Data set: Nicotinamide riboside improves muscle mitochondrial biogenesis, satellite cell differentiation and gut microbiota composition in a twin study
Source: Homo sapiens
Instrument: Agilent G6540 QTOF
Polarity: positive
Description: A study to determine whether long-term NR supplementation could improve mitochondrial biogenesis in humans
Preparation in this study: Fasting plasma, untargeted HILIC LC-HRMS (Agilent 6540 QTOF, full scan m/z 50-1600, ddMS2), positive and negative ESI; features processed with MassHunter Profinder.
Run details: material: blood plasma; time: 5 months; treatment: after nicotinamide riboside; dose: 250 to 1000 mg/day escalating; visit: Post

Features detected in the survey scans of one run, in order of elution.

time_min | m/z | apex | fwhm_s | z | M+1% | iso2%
1.19 | 356.243 | 4.4e2 | 3 | - | - | -
1.20 | 676.284 | 2.2e3 | 3 | 1 | 40 | -
1.20 | 566.323 | 1.7e3 | 4 | 1 | 34 | -
1.20 | 237.233 | 8.6e2 | 4 | - | - | -
1.20 | 322.284 | 6.8e2 | 20 | - | - | -
1.20 | 428.382 | 6.3e2 | 11 | - | - | -
1.20 | 590.323 | 6.2e2 | 3 | - | - | -
1.20 | 243.134 | 5.8e2 | 7 | - | - | -
1.20 | 196.145 | 4.6e2 | 7 | - | - | -
1.21 | 395.357 | 1.4e3 | 32 | - | - | -
1.21 | 595.348 | 1.3e3 | 5 | 1 | 60 | -
1.21 | 606.449 | 9.8e2 | 4 | 1 | 42 | -
1.21 | 333.300 | 7.0e2 | 13 | - | - | -
1.21 | 385.349 | 7.0e2 | 8 | - | - | -
1.21 | 536.374 | 6.6e2 | 4 | - | - | -
1.21 | 426.362 | 5.4e2 | 6 | - | - | -
1.22 | 768.589 | 4.8e2 | 15 | - | - | -
1.22 | 584.307 | 4.7e2 | 5 | - | - | -
1.22 | 484.386 | 3.7e2 | 6 | - | - | -
1.23 | 1003.709 | 1.3e3 | 3 | - | - | -
1.23 | 562.324 | 1.3e3 | 4 | - | - | -
1.23 | 613.255 | 7.3e2 | 5 | - | - | -
1.23 | 732.345 | 6.5e2 | 4 | 1 | 71 | -
1.23 | 234.221 | 6.5e2 | 4 | - | - | -
1.23 | 1023.679 | 5.9e2 | 4 | - | - | -
1.23 | 679.517 | 4.7e2 | 4 | - | - | -
1.23 | 280.238 | 4.5e2 | 6 | - | - | -
1.24 | 380.337 | 1.9e3 | 44 | - | - | -
1.24 | 560.311 | 1.9e3 | 4 | 1 | 30 | -
1.24 | 504.345 | 9.4e2 | 4 | 1 | 49 | -
1.24 | 621.274 | 7.3e2 | 2 | - | - | -
1.24 | 580.434 | 6.7e2 | 5 | - | - | -
1.24 | 600.329 | 6.4e2 | 3 | - | - | -
1.24 | 364.304 | 6.3e2 | 5 | - | - | -
1.24 | 257.224 | 5.0e2 | 10 | - | - | -
1.24 | 325.201 | 4.9e2 | 7 | - | - | -
1.24 | 365.342 | 4.5e2 | 12 | - | - | -
1.24 | 119.089 | 4.0e2 | 7 | - | - | -
1.24 | 243.209 | 3.9e2 | 4 | - | - | -
1.24 | 178.160 | 3.9e2 | 4 | - | - | -
